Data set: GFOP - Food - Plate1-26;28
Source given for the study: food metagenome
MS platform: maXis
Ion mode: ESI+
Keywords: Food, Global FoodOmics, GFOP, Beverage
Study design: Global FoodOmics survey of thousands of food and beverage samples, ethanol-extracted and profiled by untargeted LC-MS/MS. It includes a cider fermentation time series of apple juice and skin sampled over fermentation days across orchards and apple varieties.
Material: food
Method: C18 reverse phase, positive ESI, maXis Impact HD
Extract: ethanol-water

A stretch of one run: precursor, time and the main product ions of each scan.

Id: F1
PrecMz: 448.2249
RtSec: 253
mz: [147.1142,165.1241,177.0528,271.0578,272.0634,273.0652,287.0523,445.2177,445.7192,448.2267]
height: [71,43,44,1000,150,39,117,56,35,260]

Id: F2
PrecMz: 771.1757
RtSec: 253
mz: [97.0252,145.0257,167.0311,177.0522,178.0560,245.0797,285.0358,287.0528,288.0563,289.0598,291.0844,292.0863,463.0856,464.0876]
height: [36,45,22,375,42,30,13,1000,157,22,58,23,131,27]

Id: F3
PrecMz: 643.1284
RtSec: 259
mz: [153.0510,177.0490,181.0491,182.0576,286.0438,287.0517,288.0564,407.0770,435.0725,436.0711,465.0873,467.0966,468.0984,469.0939,640.3105,641.3313,643.1309]
height: [79,23,24,47,176,326,60,43,114,54,37,1000,380,64,25,44,72]

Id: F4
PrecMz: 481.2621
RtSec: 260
mz: [137.0548,227.0484,231.1347,232.1361,245.0593,271.0367,289.0500,375.1768,393.1871,394.1903,417.1884,418.1984,435.1974,436.2031,437.2342,479.1866]
height: [24,23,139,31,71,120,165,70,445,74,60,22,747,193,24,1000]

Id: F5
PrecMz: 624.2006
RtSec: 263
mz: [315.0842,316.0876,331.9527,393.9706,413.9753,415.9710,455.9854,475.9918,477.9883,540.0044,541.0082,558.0151,622.0285]
height: [136,20,13,20,15,11,17,22,44,104,12,36,1000]

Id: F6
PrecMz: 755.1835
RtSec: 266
mz: [97.0252,145.0262,167.0321,177.0525,178.0546,189.0900,217.0829,245.0784,271.0578,272.0609,273.0642,291.0848,447.0904,448.0942]
height: [21,49,38,355,30,11,13,33,1000,151,35,71,117,22]

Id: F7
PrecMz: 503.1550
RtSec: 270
mz: [117.0301,145.0261,146.0307,147.0447,149.0584,149.0948,163.0379,177.0524,178.0563,179.0553,195.0642,321.0955,322.0962,339.1039]
height: [17,182,25,15,13,11,12,1000,123,12,28,71,11,36]

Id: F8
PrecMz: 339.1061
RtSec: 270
mz: [89.0364,109.0250,117.0316,118.0352,145.0252,146.0293,149.0569,150.0598,177.0522,178.0569,223.0625,321.0966]
height: [26,17,169,19,611,73,148,19,1000,55,17,18]

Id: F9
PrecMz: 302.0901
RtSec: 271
mz: [89.0369,98.9730,117.0321,134.0329,139.0034,140.9830,145.0259,146.0336,149.0579,169.0159,177.0522,178.0528,191.0391,201.0065,205.0519,207.0314,219.0124,221.0494,223.0621,225.0403,235.0641,237.0291,241.0730,247.0632,265.0740,283.0845]
height: [50,76,435,71,83,51,811,124,237,52,1000,86,48,56,219,86,97,60,450,74,57,50,192,183,258,162]

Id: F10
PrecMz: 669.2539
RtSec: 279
mz: [145.0215,151.0391,151.0698,163.0353,177.0519,178.0574,221.0775,281.1142,311.1255,321.0980,331.1526,332.1497,333.1072,337.1052,337.1394,339.1066,340.1121,355.1519,356.1513,365.1385,366.1389,383.1476,384.1494,489.1945,507.2023,622.0310]
height: [53,18,18,26,1000,117,22,18,20,81,27,17,69,37,26,107,23,31,20,163,66,469,93,31,50,52]

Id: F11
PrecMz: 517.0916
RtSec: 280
mz: [163.0362,191.0343,206.0250,234.0191,235.0228,309.0536,517.0903]
height: [225,57,58,1000,204,47,47]

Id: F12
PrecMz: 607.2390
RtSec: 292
mz: [145.0261,177.0521,178.0560,187.1092,195.0632,321.0965,322.1017,339.1052,340.1121]
height: [116,1000,110,11,17,57,13,61,12]
